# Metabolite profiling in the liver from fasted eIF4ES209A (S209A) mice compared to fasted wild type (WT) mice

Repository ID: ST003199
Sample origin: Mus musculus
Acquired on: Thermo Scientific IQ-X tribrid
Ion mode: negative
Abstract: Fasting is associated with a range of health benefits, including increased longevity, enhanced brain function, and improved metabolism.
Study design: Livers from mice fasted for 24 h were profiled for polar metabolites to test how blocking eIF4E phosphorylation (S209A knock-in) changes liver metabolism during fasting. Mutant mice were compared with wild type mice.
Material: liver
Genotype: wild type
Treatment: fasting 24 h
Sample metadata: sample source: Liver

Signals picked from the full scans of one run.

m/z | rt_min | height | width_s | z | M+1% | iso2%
172.098 | 2.15 | 2.5e5 | 6 | - | - | -
180.034 | 2.18 | 1.6e6 | 6 | - | - | -
599.321 | 2.18 | 3.4e5 | 6 | 1 | 31 | -
186.077 | 2.18 | 3.3e5 | 6 | 1 | 8 | -
619.289 | 2.18 | 3.2e5 | 7 | 1 | 33 | -
296.617 | 2.23 | 2.0e6 | 9 | 2 | 31 | -
166.054 | 2.28 | 7.0e5 | 38 | - | - | -
134.047 | 2.38 | 4.9e5 | 23 | 1 | 5 | -
212.003 | 2.41 | 6.3e5 | 9 | 1 | 8 | 4
121.041 | 2.46 | 6.2e6 | 12 | 1 | 0 | -
122.044 | 2.46 | 4.1e5 | 12 | 1 | 2 | -
142.051 | 2.59 | 5.5e5 | 15 | - | - | -
103.040 | 2.66 | 1.0e7 | 15 | 1 | 0 | 1
104.044 | 2.66 | 5.1e5 | 14 | 1 | 14 | -
113.036 | 2.66 | 2.8e5 | 6 | 1 | 5 | 3
163.018 | 2.72 | 1.2e7 | 14 | 1 | 4 | 5
136.007 | 2.72 | 4.6e6 | 11 | 1 | 3 | 4
327.044 | 2.72 | 3.4e5 | 11 | 1 | 8 | 9
72.993 | 2.74 | 1.1e6 | 8 | 1 | 2 | 1
87.009 | 2.74 | 6.6e5 | 9 | 1 | 3 | -
115.040 | 2.74 | 5.6e5 | 11 | 1 | 5 | -
100.004 | 2.77 | 7.3e5 | 9 | 1 | 3 | -
72.993 | 2.82 | 1.2e6 | 8 | 1 | 2 | 1
134.047 | 2.84 | 2.6e6 | 11 | 1 | 5 | -
248.079 | 2.84 | 5.2e5 | 9 | 1 | 11 | -
296.617 | 2.89 | 9.5e5 | 20 | 2 | 30 | -
353.030 | 2.89 | 3.2e5 | 12 | 1 | 11 | -
189.004 | 2.97 | 3.1e5 | 12 | 1 | 6 | -
73.029 | 3.00 | 8.8e5 | 11 | - | - | -
132.012 | 3.08 | 4.7e6 | 12 | 1 | 4 | 4
166.054 | 3.08 | 1.2e6 | 30 | 1 | 6 | 4
130.051 | 3.08 | 8.4e5 | 23 | 1 | 5 | -
149.987 | 3.08 | 5.0e5 | 8 | 1 | 3 | 5
160.007 | 3.08 | 4.5e5 | 17 | - | - | -
129.019 | 3.08 | 4.5e5 | 9 | 1 | 5 | -
215.067 | 3.08 | 4.0e5 | 12 | 1 | 10 | -
176.013 | 3.08 | 3.7e5 | 11 | 1 | 4 | 4
122.976 | 3.08 | 3.2e5 | 15 | - | - | -
89.024 | 3.08 | 2.7e5 | 23 | 1 | 3 | -
188.093 | 3.10 | 1.6e6 | 14 | 1 | 9 | 1
356.029 | 3.10 | 5.1e5 | 9 | 1 | 13 | -
91.022 | 3.10 | 5.1e5 | 30 | 1 | 3 | 3
135.945 | 3.10 | 3.5e5 | 30 | 1 | 3 | 35
227.067 | 3.10 | 3.4e5 | 9 | 1 | 11 | 8
232.119 | 3.10 | 3.2e5 | 15 | 1 | 10 | -
111.020 | 3.13 | 1.2e6 | 10 | 1 | 4 | -
166.018 | 3.15 | 1.2e7 | 13 | 1 | 5 | 5
187.109 | 3.15 | 2.6e5 | 13 | 1 | 8 | -
218.103 | 3.23 | 2.3e6 | 21 | 1 | 9 | 1
88.040 | 3.23 | 2.8e5 | 18 | - | - | -
103.040 | 3.35 | 4.6e7 | 12 | 1 | 5 | 1
210.044 | 3.35 | 2.8e5 | 16 | - | - | -
104.043 | 3.42 | 9.4e5 | 12 | - | - | -
89.024 | 3.45 | 6.8e6 | 6 | 1 | 6 | -
103.040 | 3.50 | 1.4e7 | 6 | - | - | -
201.058 | 3.50 | 2.7e5 | 10 | 1 | 7 | -
178.018 | 3.57 | 5.1e5 | 21 | 1 | 5 | 4
89.024 | 3.60 | 2.9e7 | 10 | 1 | 0 | -
103.040 | 3.62 | 3.0e6 | 7 | - | - | -
89.024 | 3.67 | 3.9e7 | 7 | 1 | 0 | 1
90.028 | 3.67 | 1.6e6 | 13 | 1 | 1 | 1
187.042 | 3.67 | 7.4e5 | 13 | 1 | 7 | 1
181.051 | 3.67 | 3.0e5 | 15 | 1 | 10 | -
221.012 | 3.70 | 3.6e5 | 12 | 1 | 6 | 3
160.061 | 3.75 | 3.7e5 | 7 | 1 | 7 | -
89.024 | 3.80 | 1.1e7 | 10 | - | - | -
217.035 | 3.80 | 4.0e5 | 7 | 1 | 9 | -
533.186 | 3.82 | 1.2e6 | 9 | 1 | 24 | 4
116.035 | 3.82 | 4.1e5 | 7 | 1 | 4 | -
302.066 | 3.82 | 2.7e5 | 9 | 1 | 12 | 30
134.047 | 3.85 | 1.4e7 | 13 | 1 | 6 | -
309.095 | 3.85 | 1.8e6 | 9 | 1 | 11 | 1
266.090 | 3.85 | 5.3e5 | 9 | 1 | 10 | 1
163.018 | 3.85 | 4.1e5 | 12 | 1 | 4 | 4
103.040 | 3.87 | 3.1e6 | 12 | 1 | 4 | 1
73.029 | 3.87 | 2.7e5 | 7 | 1 | 4 | -
199.038 | 3.92 | 2.7e5 | 12 | 1 | 6 | -
152.002 | 3.97 | 1.4e7 | 17 | 1 | 3 | 5
119.035 | 3.97 | 1.2e6 | 15 | 1 | 4 | -
184.073 | 4.00 | 8.7e5 | 15 | 1 | 7 | -
157.062 | 4.00 | 5.9e5 | 15 | 1 | 6 | -
305.012 | 4.00 | 3.4e5 | 9 | 1 | 6 | 9
152.005 | 4.00 | 3.4e5 | 11 | - | - | -
89.025 | 4.05 | 2.0e6 | 6 | - | - | -
91.040 | 4.05 | 8.6e5 | 6 | 1 | 5 | -
74.025 | 4.10 | 4.0e5 | 9 | - | - | -
71.014 | 4.10 | 2.6e5 | 8 | 1 | 4 | -
160.062 | 4.12 | 4.6e6 | 8 | 1 | 6 | 1
89.024 | 4.12 | 3.2e6 | 17 | - | - | -
91.040 | 4.12 | 1.5e6 | 6 | 1 | 3 | -
111.020 | 4.12 | 8.4e5 | 5 | - | - | -
91.022 | 4.12 | 2.9e5 | 35 | - | - | -
326.125 | 4.15 | 4.2e5 | 11 | 1 | 16 | -
103.040 | 4.17 | 1.2e6 | 38 | - | - | -
74.025 | 4.17 | 5.5e5 | 8 | - | - | -
163.018 | 4.20 | 9.4e5 | 8 | 1 | 4 | 3
166.018 | 4.20 | 3.9e5 | 6 | - | - | -
136.007 | 4.20 | 3.4e5 | 8 | - | - | -
243.062 | 4.25 | 1.2e7 | 11 | 1 | 10 | 1
111.020 | 4.25 | 9.1e6 | 9 | 1 | 4 | 1
116.035 | 4.25 | 4.1e6 | 9 | 1 | 4 | 1
74.025 | 4.25 | 1.2e6 | 8 | 1 | 2 | -
487.132 | 4.25 | 1.0e6 | 9 | 1 | 20 | 4
279.039 | 4.25 | 5.0e5 | 11 | 1 | 11 | 34
200.057 | 4.25 | 4.2e5 | 11 | 1 | 8 | -
263.077 | 4.25 | 4.0e5 | 11 | 1 | 11 | -
286.068 | 4.25 | 2.9e5 | 11 | 1 | 11 | -
292.140 | 4.27 | 3.9e5 | 11 | 1 | 14 | -
129.019 | 4.30 | 2.8e6 | 11 | 1 | 5 | 1
155.010 | 4.30 | 2.8e5 | 8 | 1 | 5 | -
191.020 | 4.33 | 2.6e6 | 9 | 1 | 7 | 1
103.015 | 4.33 | 3.7e5 | 11 | - | - | -
514.285 | 4.35 | 6.5e5 | 6 | 1 | 30 | -
167.046 | 4.35 | 2.5e5 | 6 | - | - | -
164.072 | 4.38 | 1.6e6 | 5 | - | - | -
369.061 | 4.40 | 5.2e5 | 11 | 1 | 13 | 3
94.981 | 4.40 | 3.1e5 | 53 | - | - | -
124.991 | 4.43 | 7.7e6 | 11 | 1 | 2 | 5
164.072 | 4.45 | 5.3e6 | 9 | 1 | 10 | -
135.031 | 4.45 | 4.0e6 | 9 | 1 | 5 | -
147.045 | 4.45 | 3.0e5 | 11 | 1 | 7 | -
128.035 | 4.53 | 1.2e7 | 12 | 1 | 0 | 1
129.039 | 4.53 | 7.1e5 | 11 | 1 | 2 | -
193.072 | 4.55 | 1.4e6 | 11 | 1 | 7 | 1
144.030 | 4.55 | 2.8e5 | 9 | 1 | 5 | -
349.162 | 4.58 | 2.6e5 | 11 | 1 | 14 | 2
119.035 | 4.63 | 4.4e5 | 9 | 1 | 4 | -
196.073 | 4.65 | 8.0e5 | 9 | 1 | 8 | 1
217.083 | 4.68 | 6.6e5 | 9 | 1 | 8 | -
189.041 | 4.71 | 1.1e6 | 9 | 1 | 6 | 1
166.054 | 4.71 | 6.8e5 | 69 | 1 | 5 | 4
103.040 | 4.71 | 6.2e5 | 11 | - | - | -
146.046 | 4.73 | 1.2e6 | 8 | 1 | 5 | 1
231.099 | 4.76 | 3.7e5 | 11 | 1 | 9 | -
89.024 | 4.78 | 1.3e6 | 21 | - | - | -
146.046 | 4.78 | 1.3e6 | 9 | 1 | 5 | 1
75.009 | 4.78 | 3.1e5 | 9 | 1 | 3 | 2
325.071 | 4.84 | 5.9e5 | 9 | 1 | 11 | 4
187.072 | 4.86 | 6.5e6 | 12 | 1 | 8 | 1
357.089 | 4.89 | 2.9e6 | 14 | 1 | 12 | 4
102.020 | 4.89 | 5.3e5 | 9 | 1 | 3 | -
130.087 | 4.96 | 1.2e7 | 11 | 1 | 0 | -
266.999 | 4.96 | 3.1e5 | 8 | - | - | -
268.997 | 4.96 | 2.9e5 | 8 | 1 | 8 | -
131.091 | 4.99 | 8.2e5 | 11 | 1 | 2 | -
222.765 | 4.99 | 2.8e5 | 6 | - | - | -
80.917 | 5.01 | 8.2e5 | 9 | - | - | -
78.919 | 5.01 | 7.3e5 | 9 | - | - | -
185.022 | 5.04 | 1.9e6 | 11 | 1 | 4 | 1
116.072 | 5.04 | 1.2e6 | 5 | - | - | -
155.046 | 5.11 | 3.8e6 | 9 | 1 | 6 | 1
116.072 | 5.11 | 2.6e6 | 9 | 1 | 5 | -
178.072 | 5.11 | 1.2e6 | 9 | 1 | 7 | 1
89.024 | 5.11 | 6.6e5 | 6 | - | - | -
146.046 | 5.14 | 2.6e5 | 11 | 1 | 5 | -
267.073 | 5.16 | 1.0e7 | 11 | 1 | 11 | 1
535.155 | 5.16 | 3.9e5 | 9 | 1 | 24 | 4
135.031 | 5.16 | 3.7e5 | 9 | 1 | 5 | 15
130.087 | 5.21 | 7.8e6 | 12 | 1 | 7 | -
686.142 | 5.24 | 2.2e6 | 9 | 1 | 25 | 8
342.567 | 5.24 | 1.1e6 | 9 | 2 | 25 | -
408.091 | 5.26 | 4.0e5 | 8 | 1 | 17 | 7
151.026 | 5.31 | 9.8e6 | 11 | 1 | 5 | -
152.002 | 5.31 | 6.0e5 | 6 | 1 | 4 | 5
216.099 | 5.31 | 4.4e5 | 15 | 1 | 9 | -
163.018 | 5.31 | 4.1e5 | 6 | - | - | -
187.073 | 5.31 | 3.2e5 | 6 | - | - | -
148.044 | 5.34 | 1.3e6 | 9 | 1 | 5 | 4
152.996 | 5.34 | 4.6e5 | 18 | 1 | 6 | -
163.061 | 5.39 | 2.0e6 | 9 | 1 | 6 | 1
182.057 | 5.39 | 3.4e5 | 11 | 1 | 7 | 16
203.083 | 5.52 | 1.6e6 | 11 | 1 | 12 | 1
173.057 | 5.60 | 2.8e6 | 11 | 1 | 6 | 1
175.072 | 5.62 | 4.1e5 | 9 | 1 | 6 | -
89.024 | 5.67 | 7.0e5 | 9 | - | - | -
386.114 | 5.67 | 5.7e5 | 9 | 1 | 16 | 4
179.056 | 5.70 | 1.3e6 | 9 | 1 | 6 | 1
243.062 | 5.70 | 2.7e5 | 11 | 1 | 9 | -
187.098 | 5.72 | 7.6e5 | 8 | 1 | 9 | -
102.056 | 5.72 | 7.0e5 | 8 | 1 | 4 | -
132.868 | 5.72 | 4.8e5 | 30 | - | - | -
134.865 | 5.72 | 4.2e5 | 29 | - | - | -
149.046 | 5.72 | 3.3e5 | 8 | - | - | -
226.996 | 5.75 | 2.6e6 | 23 | 1 | 6 | 33
96.970 | 5.75 | 2.2e6 | 15 | 1 | 1 | 38
256.059 | 5.75 | 1.0e6 | 20 | 1 | 8 | 33
216.099 | 5.75 | 6.8e5 | 9 | 1 | 8 | 2
99.009 | 5.75 | 5.1e5 | 21 | 1 | 4 | -
208.986 | 5.75 | 4.6e5 | 24 | 1 | 6 | 33
147.030 | 5.75 | 3.0e5 | 30 | - | - | -
111.009 | 5.75 | 2.7e5 | 23 | 1 | 5 | -
246.057 | 5.75 | 2.6e5 | 24 | 1 | 8 | 34
327.131 | 5.80 | 6.3e5 | 9 | 1 | 14 | 2
135.030 | 5.82 | 3.5e6 | 8 | 1 | 4 | 1
173.009 | 5.82 | 3.2e6 | 11 | 1 | 6 | 1
167.013 | 5.82 | 8.2e5 | 8 | 1 | 3 | 4
116.072 | 5.82 | 4.1e5 | 5 | - | - | -
142.999 | 5.82 | 3.2e5 | 20 | 1 | 5 | -
312.999 | 5.85 | 8.5e5 | 8 | 1 | 8 | 13
163.025 | 5.88 | 1.7e6 | 9 | 1 | 5 | 1
322.046 | 5.88 | 1.5e6 | 11 | 1 | 8 | 3
103.004 | 5.88 | 1.1e6 | 9 | 1 | 3 | -
279.040 | 5.88 | 9.5e5 | 11 | 1 | 7 | 5
98.967 | 5.88 | 7.3e5 | 8 | - | - | -
314.019 | 5.88 | 3.2e5 | 8 | 1 | 9 | -
274.130 | 5.88 | 2.7e5 | 8 | 1 | 12 | -
296.008 | 5.88 | 2.6e5 | 8 | 1 | 9 | 4
88.040 | 5.90 | 1.6e6 | 9 | 1 | 3 | -
131.046 | 5.90 | 1.6e6 | 8 | 1 | 4 | -
167.023 | 5.90 | 3.6e5 | 8 | 1 | 4 | 33
116.072 | 5.93 | 3.6e6 | 11 | 1 | 5 | -
187.038 | 5.93 | 1.0e6 | 9 | 1 | 5 | 33
267.109 | 5.93 | 7.4e5 | 8 | 1 | 12 | 2
217.108 | 5.93 | 6.6e5 | 8 | 1 | 11 | -
80.965 | 5.93 | 3.0e5 | 8 | - | - | -
110.976 | 5.93 | 2.6e5 | 8 | - | - | -
351.141 | 5.93 | 2.6e5 | 6 | 1 | 13 | -
278.088 | 5.93 | 2.6e5 | 8 | 1 | 12 | 12
129.019 | 5.95 | 1.8e6 | 14 | 1 | 6 | 1
96.970 | 5.95 | 1.8e6 | 11 | - | - | -
191.020 | 5.95 | 8.3e5 | 27 | 1 | 6 | 2
128.035 | 5.95 | 4.8e5 | 24 | 1 | 6 | -
421.165 | 5.95 | 4.6e5 | 8 | 1 | 19 | -
220.083 | 5.95 | 3.9e5 | 9 | 1 | 9 | -
134.895 | 5.98 | 7.1e5 | 30 | - | - | -
151.061 | 5.98 | 3.9e5 | 11 | 1 | 6 | -
165.040 | 6.00 | 1.1e6 | 9 | 1 | 5 | -
283.068 | 6.03 | 1.7e6 | 9 | 1 | 11 | 1
89.024 | 6.03 | 1.0e6 | 12 | - | - | -
166.054 | 6.05 | 3.9e5 | 56 | 1 | 5 | -
89.025 | 6.08 | 7.9e5 | 6 | - | - | -
135.030 | 6.13 | 7.1e6 | 9 | 1 | 5 | 1
114.056 | 6.13 | 3.2e6 | 11 | 1 | 6 | -
279.053 | 6.13 | 5.5e5 | 8 | 1 | 9 | 9
386.114 | 6.15 | 3.5e5 | 8 | 1 | 16 | 4
145.014 | 6.18 | 5.9e5 | 8 | 1 | 5 | -
384.099 | 6.18 | 3.6e5 | 8 | 1 | 15 | 3
282.085 | 6.21 | 1.1e6 | 9 | 1 | 11 | 1
89.024 | 6.21 | 7.8e5 | 27 | - | - | -
345.088 | 6.26 | 7.7e5 | 11 | 1 | 12 | 4
167.021 | 6.28 | 6.3e6 | 9 | 1 | 5 | 1
335.050 | 6.28 | 9.1e5 | 9 | 1 | 9 | 2
230.104 | 6.28 | 4.2e5 | 9 | 1 | 11 | -
180.067 | 6.33 | 2.1e6 | 9 | 1 | 9 | -
288.145 | 6.33 | 1.3e6 | 8 | 1 | 13 | 2
145.051 | 6.33 | 1.3e6 | 8 | 1 | 7 | 1
191.020 | 6.33 | 4.5e5 | 18 | - | - | -
357.088 | 6.33 | 4.3e5 | 9 | 1 | 14 | 4
391.572 | 6.36 | 7.2e5 | 9 | 2 | 31 | -
209.030 | 6.36 | 5.2e5 | 15 | 1 | 7 | 2
784.150 | 6.39 | 2.3e6 | 11 | 1 | 33 | 8
330.131 | 6.39 | 1.4e6 | 8 | 1 | 14 | 2
348.087 | 6.39 | 4.5e5 | 8 | 1 | 13 | 4
305.045 | 6.39 | 3.9e5 | 12 | 1 | 11 | 4
157.037 | 6.41 | 1.3e6 | 11 | 1 | 4 | 1
245.043 | 6.44 | 3.4e6 | 8 | 1 | 7 | 2
173.082 | 6.46 | 4.7e5 | 8 | 1 | 8 | -
222.098 | 6.51 | 8.5e5 | 11 | 1 | 9 | 1
262.130 | 6.51 | 5.1e5 | 8 | 1 | 11 | -
203.104 | 6.51 | 3.6e5 | 8 | 1 | 9 | -
146.082 | 6.51 | 3.4e5 | 8 | 1 | 7 | -
101.024 | 6.54 | 2.6e6 | 9 | 1 | 4 | 1
73.029 | 6.54 | 3.9e5 | 9 | - | - | -
160.098 | 6.54 | 2.6e5 | 8 | 1 | 8 | -
195.051 | 6.59 | 4.1e7 | 12 | 1 | 7 | 2
165.034 | 6.59 | 9.1e5 | 7 | 1 | 4 | 5
75.009 | 6.59 | 2.8e5 | 6 | 1 | 2 | 2
91.022 | 6.59 | 2.6e5 | 58 | 1 | 4 | -
102.056 | 6.61 | 2.7e6 | 6 | 1 | 6 | -
391.109 | 6.61 | 9.5e5 | 9 | 1 | 19 | 4
177.040 | 6.61 | 9.1e5 | 9 | 1 | 7 | 2
181.072 | 6.66 | 2.7e5 | 9 | 1 | 8 | -
102.056 | 6.69 | 3.4e6 | 6 | 1 | 4 | -
102.056 | 6.79 | 4.5e5 | 9 | - | - | -
130.051 | 6.79 | 2.5e5 | 9 | 1 | 5 | -
348.087 | 6.81 | 2.3e6 | 9 | 1 | 13 | 4
280.104 | 6.81 | 3.6e5 | 8 | 1 | 12 | 2
173.540 | 6.81 | 3.6e5 | 8 | 2 | 12 | -
347.103 | 6.81 | 3.4e5 | 9 | 1 | 13 | -
165.040 | 6.84 | 7.6e5 | 9 | 1 | 5 | 1
308.099 | 6.84 | 5.1e5 | 9 | 1 | 13 | 2
320.092 | 6.86 | 3.5e5 | 8 | 1 | 11 | 4
87.009 | 6.89 | 4.1e5 | 16 | 1 | 4 | -
371.083 | 6.89 | 3.1e5 | 9 | 1 | 12 | 3
147.030 | 6.91 | 7.3e5 | 14 | 1 | 5 | 1
191.020 | 6.91 | 4.8e5 | 14 | 1 | 6 | -
88.040 | 6.91 | 2.7e5 | 9 | - | - | -
175.025 | 6.94 | 1.9e7 | 13 | 1 | 7 | 1
115.004 | 6.94 | 1.6e6 | 10 | 1 | 4 | 1
113.024 | 6.94 | 8.0e5 | 9 | - | - | -
129.019 | 6.94 | 7.3e5 | 17 | 1 | 5 | 1
174.017 | 6.96 | 7.4e5 | 18 | 1 | 16 | -
383.114 | 6.96 | 6.9e5 | 9 | 1 | 15 | 4
508.129 | 6.99 | 3.6e5 | 9 | 1 | 18 | 8
124.007 | 7.04 | 4.8e7 | 12 | 1 | 2 | 5
79.957 | 7.04 | 1.6e6 | 7 | - | - | -
300.040 | 7.04 | 8.0e5 | 12 | 1 | 8 | 5
125.007 | 7.04 | 3.5e5 | 15 | - | - | -
499.051 | 7.06 | 2.3e6 | 13 | 1 | 13 | 17
749.081 | 7.06 | 1.2e6 | 12 | 1 | 19 | 32
624.066 | 7.06 | 1.0e6 | 12 | 1 | 16 | 23
874.095 | 7.06 | 8.3e5 | 12 | 1 | 26 | 35
118.051 | 7.06 | 7.1e5 | 10 | 1 | 5 | -
249.022 | 7.09 | 5.1e6 | 13 | 1 | 4 | 9
572.080 | 7.09 | 2.5e6 | 9 | 1 | 19 | 4
285.536 | 7.09 | 3.9e5 | 9 | 1 | 5 | -
288.120 | 7.11 | 3.3e6 | 9 | 1 | 12 | 1
413.135 | 7.11 | 1.3e6 | 9 | 1 | 14 | 4
143.556 | 7.11 | 4.5e5 | 9 | - | - | -
79.957 | 7.13 | 1.2e6 | 9 | - | - | -
124.007 | 7.16 | 3.2e7 | 6 | 1 | 0 | -
318.077 | 7.21 | 3.0e5 | 9 | 1 | 13 | -
129.019 | 7.28 | 6.7e5 | 7 | 1 | 5 | -
94.981 | 7.28 | 4.4e5 | 12 | - | - | -
195.051 | 7.31 | 2.1e7 | 10 | 1 | 7 | 1
88.040 | 7.31 | 3.2e6 | 4 | - | - | -
113.025 | 7.31 | 1.7e6 | 9 | 1 | 6 | 1
101.024 | 7.31 | 1.3e6 | 35 | 1 | 4 | 1
89.024 | 7.31 | 1.2e6 | 16 | - | - | -
179.056 | 7.31 | 7.6e5 | 9 | 1 | 7 | 1
143.035 | 7.31 | 6.5e5 | 10 | 1 | 5 | -
215.033 | 7.31 | 3.8e5 | 10 | 1 | 7 | 32
159.030 | 7.31 | 3.7e5 | 9 | 1 | 6 | -
87.009 | 7.31 | 2.8e5 | 12 | - | - | -
119.035 | 7.31 | 2.7e5 | 9 | 1 | 4 | -
131.035 | 7.31 | 2.6e5 | 12 | 1 | 6 | -
98.007 | 7.33 | 5.5e5 | 4 | 1 | 7 | 10
85.029 | 7.33 | 3.7e5 | 15 | 1 | 4 | -
334.072 | 7.33 | 2.9e5 | 9 | 1 | 10 | 4
432.129 | 7.33 | 2.8e5 | 13 | 1 | 14 | 4
71.014 | 7.36 | 4.4e5 | 13 | 1 | 4 | -
353.096 | 7.36 | 2.9e5 | 10 | 1 | 10 | 9
189.077 | 7.36 | 2.6e5 | 7 | 1 | 9 | -
88.040 | 7.38 | 1.2e7 | 7 | 1 | 0 | -
125.018 | 7.38 | 7.0e6 | 10 | 1 | 5 | 4
154.062 | 7.38 | 2.6e6 | 10 | 1 | 6 | -
307.115 | 7.38 | 2.0e6 | 9 | 1 | 13 | 2
185.057 | 7.38 | 1.4e6 | 7 | 1 | 7 | -
98.007 | 7.38 | 1.2e6 | 6 | 1 | 3 | 4
228.081 | 7.38 | 1.1e6 | 10 | 1 | 10 | 4
187.073 | 7.38 | 5.5e5 | 9 | 1 | 7 | -
457.170 | 7.38 | 4.7e5 | 9 | 1 | 20 | 7
89.044 | 7.38 | 4.2e5 | 9 | 1 | 13 | -
114.056 | 7.38 | 3.9e5 | 7 | 1 | 6 | -
169.008 | 7.38 | 3.5e5 | 10 | 1 | 7 | 11
270.065 | 7.38 | 3.1e5 | 9 | 1 | 10 | 4
267.072 | 7.38 | 2.8e5 | 10 | 1 | 11 | -
246.098 | 7.40 | 1.9e6 | 9 | 1 | 11 | 1
130.062 | 7.40 | 6.8e5 | 10 | 1 | 4 | -
242.080 | 7.40 | 6.0e5 | 9 | 1 | 7 | -
485.184 | 7.40 | 3.1e5 | 7 | 1 | 18 | -
171.006 | 7.43 | 4.4e6 | 9 | 1 | 3 | 1
318.096 | 7.43 | 1.1e6 | 10 | 1 | 11 | 2
256.096 | 7.43 | 6.3e5 | 9 | 1 | 10 | -
197.022 | 7.43 | 4.8e5 | 9 | 1 | 6 | -
387.165 | 7.43 | 3.8e5 | 7 | 1 | 13 | -
381.110 | 7.43 | 3.0e5 | 9 | 1 | 9 | -
299.101 | 7.43 | 2.5e5 | 9 | 1 | 10 | -
116.035 | 7.45 | 4.0e5 | 10 | 1 | 4 | -
543.163 | 7.48 | 5.2e5 | 7 | 1 | 20 | 6
236.078 | 7.48 | 3.6e5 | 9 | 1 | 10 | -
108.013 | 7.50 | 7.3e5 | 7 | - | - | -
202.072 | 7.53 | 1.7e6 | 9 | 1 | 8 | 1
103.040 | 7.53 | 2.5e5 | 86 | - | - | -
573.128 | 7.55 | 5.8e6 | 7 | 1 | 20 | 9
664.118 | 7.55 | 1.8e6 | 9 | 1 | 24 | 6
860.195 | 7.55 | 1.4e6 | 6 | 1 | 32 | 18
191.020 | 7.55 | 5.0e5 | 15 | 1 | 6 | -
331.555 | 7.55 | 4.7e5 | 9 | 2 | 28 | -
129.019 | 7.55 | 4.7e5 | 12 | - | - | -
951.185 | 7.55 | 3.0e5 | 7 | 1 | 32 | -
286.060 | 7.57 | 6.3e7 | 10 | 1 | 9 | 4
166.018 | 7.57 | 8.4e6 | 10 | 1 | 4 | 4
920.191 | 7.57 | 1.3e6 | 6 | 1 | 32 | 17
187.061 | 7.57 | 2.7e5 | 7 | - | - | -
71.516 | 7.57 | 2.5e5 | 6 | - | - | -
633.123 | 7.60 | 5.6e6 | 9 | 1 | 22 | 7
980.186 | 7.60 | 6.3e5 | 7 | 1 | 35 | 13
346.056 | 7.65 | 3.4e7 | 10 | 1 | 11 | 2
693.119 | 7.65 | 4.7e6 | 9 | 1 | 26 | 6
134.047 | 7.65 | 3.6e5 | 47 | 1 | 7 | 5
109.041 | 7.65 | 2.5e5 | 9 | 1 | 6 | 4
145.062 | 7.67 | 2.4e7 | 9 | 1 | 5 | 1
161.046 | 7.67 | 4.8e6 | 7 | 1 | 6 | 1
127.051 | 7.67 | 2.3e6 | 9 | 1 | 5 | -
593.144 | 7.67 | 1.1e6 | 7 | 1 | 21 | 9
324.094 | 7.67 | 6.0e5 | 9 | 1 | 13 | -
99.045 | 7.67 | 4.8e5 | 6 | 1 | 4 | -
306.076 | 7.69 | 2.6e7 | 10 | 1 | 11 | 4
653.139 | 7.69 | 3.5e6 | 7 | 1 | 26 | 8
152.535 | 7.69 | 1.7e6 | 10 | 2 | 11 | -
78.959 | 7.69 | 1.6e6 | 4 | - | - | -
131.046 | 7.69 | 3.8e5 | 9 | 1 | 4 | -
272.089 | 7.69 | 2.5e5 | 10 | 1 | 16 | -
78.959 | 7.72 | 2.6e6 | 7 | - | - | -
89.024 | 7.72 | 5.9e5 | 16 | - | - | -
110.985 | 7.74 | 4.6e6 | 7 | 1 | 1 | 1
145.051 | 7.74 | 9.1e5 | 7 | - | - | -
969.185 | 7.74 | 8.0e5 | 6 | 1 | 38 | 17
188.056 | 7.77 | 1.4e7 | 9 | 1 | 8 | 1
